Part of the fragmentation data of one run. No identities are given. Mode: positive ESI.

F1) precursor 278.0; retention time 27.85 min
strong (>30%): 276.3 278.1

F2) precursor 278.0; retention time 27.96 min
strong (>30%): 276.3
medium (5-30%): 275.9 278.1

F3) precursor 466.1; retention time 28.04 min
strong (>30%): 464.1 465.8
medium (5-30%): 466.1

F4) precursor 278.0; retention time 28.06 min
strong (>30%): 276.2 278.0
medium (5-30%): 275.9 276.3

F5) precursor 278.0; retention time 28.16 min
strong (>30%): 278.0
medium (5-30%): 276.0 276.2 278.2

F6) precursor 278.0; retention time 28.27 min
strong (>30%): 276.1 278.1 278.2

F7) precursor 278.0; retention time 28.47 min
strong (>30%): 278.2
medium (5-30%): 275.9
weak (<5%): 276.3

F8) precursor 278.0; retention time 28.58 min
strong (>30%): 276.0 278.1

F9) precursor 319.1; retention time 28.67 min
strong (>30%): 319.1
medium (5-30%): 317.2

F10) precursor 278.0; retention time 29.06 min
strong (>30%): 278.0
medium (5-30%): 277.5 278.1

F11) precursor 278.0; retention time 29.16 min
strong (>30%): 277.9
medium (5-30%): 277.1 277.4
weak (<5%): 278.3

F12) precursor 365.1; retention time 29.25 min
strong (>30%): 363.1 365.0 365.2

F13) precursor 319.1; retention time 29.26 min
strong (>30%): 317.2 319.1
medium (5-30%): 318.8
weak (<5%): 319.3

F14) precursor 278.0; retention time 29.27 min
strong (>30%): 278.0
weak (<5%): 276.2

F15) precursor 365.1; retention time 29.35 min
strong (>30%): 363.1 364.9 365.2

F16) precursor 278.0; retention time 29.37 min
strong (>30%): 277.9
medium (5-30%): 276.2
weak (<5%): 278.3

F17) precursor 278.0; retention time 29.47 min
strong (>30%): 277.9
medium (5-30%): 276.2 278.2

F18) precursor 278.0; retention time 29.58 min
strong (>30%): 278.0
medium (5-30%): 276.0 278.2

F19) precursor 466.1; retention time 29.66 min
strong (>30%): 463.9
medium (5-30%): 466.3

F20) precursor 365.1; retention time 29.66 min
strong (>30%): 365.2
medium (5-30%): 363.1

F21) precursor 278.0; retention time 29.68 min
strong (>30%): 278.0
medium (5-30%): 276.0
weak (<5%): 278.3

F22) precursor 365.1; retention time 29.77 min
strong (>30%): 365.2

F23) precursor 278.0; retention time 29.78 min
strong (>30%): 278.0
medium (5-30%): 276.1
weak (<5%): 273.7 278.3

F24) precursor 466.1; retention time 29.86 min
strong (>30%): 464.2

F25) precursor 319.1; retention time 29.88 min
strong (>30%): 317.0 319.2

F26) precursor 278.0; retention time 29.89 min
strong (>30%): 278.0
medium (5-30%): 276.1 278.3
weak (<5%): 273.7

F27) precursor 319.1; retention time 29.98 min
strong (>30%): 319.1 319.3

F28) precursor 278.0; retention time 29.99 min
strong (>30%): 276.1 278.0
medium (5-30%): 278.3
weak (<5%): 276.3

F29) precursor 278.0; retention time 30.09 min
strong (>30%): 276.2 278.0
medium (5-30%): 278.2

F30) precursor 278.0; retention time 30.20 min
strong (>30%): 277.9
medium (5-30%): 276.1 278.2

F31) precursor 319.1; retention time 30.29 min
strong (>30%): 319.2

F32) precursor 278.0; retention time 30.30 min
strong (>30%): 278.0 278.2
medium (5-30%): 276.1

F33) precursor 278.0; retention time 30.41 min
strong (>30%): 276.1 278.0 278.2

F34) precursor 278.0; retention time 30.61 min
strong (>30%): 276.1 278.0

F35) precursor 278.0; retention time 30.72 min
strong (>30%): 276.1 278.0 278.2
medium (5-30%): 114.4

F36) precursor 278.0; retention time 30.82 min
strong (>30%): 278.1
medium (5-30%): 114.4

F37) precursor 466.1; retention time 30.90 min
strong (>30%): 464.0 466.2

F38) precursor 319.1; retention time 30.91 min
strong (>30%): 317.1 319.0
weak (<5%): 319.3

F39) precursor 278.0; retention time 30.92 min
strong (>30%): 278.0
medium (5-30%): 278.2
weak (<5%): 276.1

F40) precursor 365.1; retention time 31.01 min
strong (>30%): 365.1
medium (5-30%): 363.0
weak (<5%): 363.2

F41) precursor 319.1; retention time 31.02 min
strong (>30%): 317.1 319.0
weak (<5%): 319.3

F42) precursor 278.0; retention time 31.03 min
strong (>30%): 276.1 278.0
medium (5-30%): 276.4 278.3

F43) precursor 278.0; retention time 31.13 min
strong (>30%): 276.0 276.2 277.9 278.2

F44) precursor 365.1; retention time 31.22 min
strong (>30%): 363.1 365.2
medium (5-30%): 362.6 364.8

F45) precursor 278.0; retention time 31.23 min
strong (>30%): 276.2 278.2
medium (5-30%): 275.9 276.5 277.9

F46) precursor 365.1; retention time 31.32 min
strong (>30%): 363.1 365.1
medium (5-30%): 363.3 364.8

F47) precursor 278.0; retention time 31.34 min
strong (>30%): 276.2 276.4 278.1
medium (5-30%): 278.3

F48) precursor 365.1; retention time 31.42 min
strong (>30%): 363.3 364.8 365.1

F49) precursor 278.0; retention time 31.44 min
strong (>30%): 278.1
medium (5-30%): 275.8 276.1

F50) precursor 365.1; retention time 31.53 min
strong (>30%): 363.2 364.8 365.2

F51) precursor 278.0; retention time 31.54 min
strong (>30%): 278.1
medium (5-30%): 275.8 276.1

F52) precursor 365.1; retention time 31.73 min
strong (>30%): 365.0 365.3
medium (5-30%): 363.1

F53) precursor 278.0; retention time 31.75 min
strong (>30%): 278.0
medium (5-30%): 276.2 278.3

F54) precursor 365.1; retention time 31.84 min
strong (>30%): 365.1 365.2

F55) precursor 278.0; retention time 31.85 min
strong (>30%): 276.1 278.2

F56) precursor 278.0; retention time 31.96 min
strong (>30%): 276.1 278.0 278.2

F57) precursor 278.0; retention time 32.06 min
strong (>30%): 276.1 278.0 278.2

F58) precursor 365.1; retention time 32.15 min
strong (>30%): 365.2
medium (5-30%): 364.2 365.4

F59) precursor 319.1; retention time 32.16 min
strong (>30%): 317.0 319.1
weak (<5%): 317.2

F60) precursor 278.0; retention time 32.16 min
strong (>30%): 277.1 278.2
medium (5-30%): 277.2
weak (<5%): 276.7 277.5

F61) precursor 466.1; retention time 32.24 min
strong (>30%): 466.2
medium (5-30%): 464.5

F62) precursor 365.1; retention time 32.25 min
strong (>30%): 365.2
medium (5-30%): 363.1 363.3

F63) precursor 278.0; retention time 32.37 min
strong (>30%): 276.2 277.9
medium (5-30%): 278.2

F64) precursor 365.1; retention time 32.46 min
strong (>30%): 365.2
medium (5-30%): 363.2
weak (<5%): 363.3

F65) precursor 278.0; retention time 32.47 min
strong (>30%): 276.2 278.2

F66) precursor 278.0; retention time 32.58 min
strong (>30%): 276.2 278.2
medium (5-30%): 277.9

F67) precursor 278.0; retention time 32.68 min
strong (>30%): 276.1 278.2

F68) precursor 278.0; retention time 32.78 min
strong (>30%): 277.1
medium (5-30%): 276.6 277.2 278.0 278.3

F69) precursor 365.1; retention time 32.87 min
strong (>30%): 364.9 365.2
medium (5-30%): 363.3

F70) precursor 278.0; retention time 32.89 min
strong (>30%): 278.0
medium (5-30%): 276.2 278.3

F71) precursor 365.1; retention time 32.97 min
strong (>30%): 363.1 365.2 365.4

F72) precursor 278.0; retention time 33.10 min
strong (>30%): 276.2 278.0 278.2

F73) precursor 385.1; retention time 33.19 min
strong (>30%): 179.0 181.0 183.0 193.1 224.9 243.1 253.1 255.1 265.0 295.1 311.1 324.2 335.2 338.1 338.5 366.3 367.1 385.1

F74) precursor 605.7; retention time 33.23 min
strong (>30%): 181.0 209.0 210.0 251.1 261.8 267.0 285.2 309.1 327.1 329.1 357.1 377.1 385.1 415.1 473.2 475.1 517.2 587.3

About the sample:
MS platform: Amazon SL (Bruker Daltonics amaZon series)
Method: LC-MS/MS MRM positive mode, ion trap
Dose: 100% of reference level
Run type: standard
Dataset: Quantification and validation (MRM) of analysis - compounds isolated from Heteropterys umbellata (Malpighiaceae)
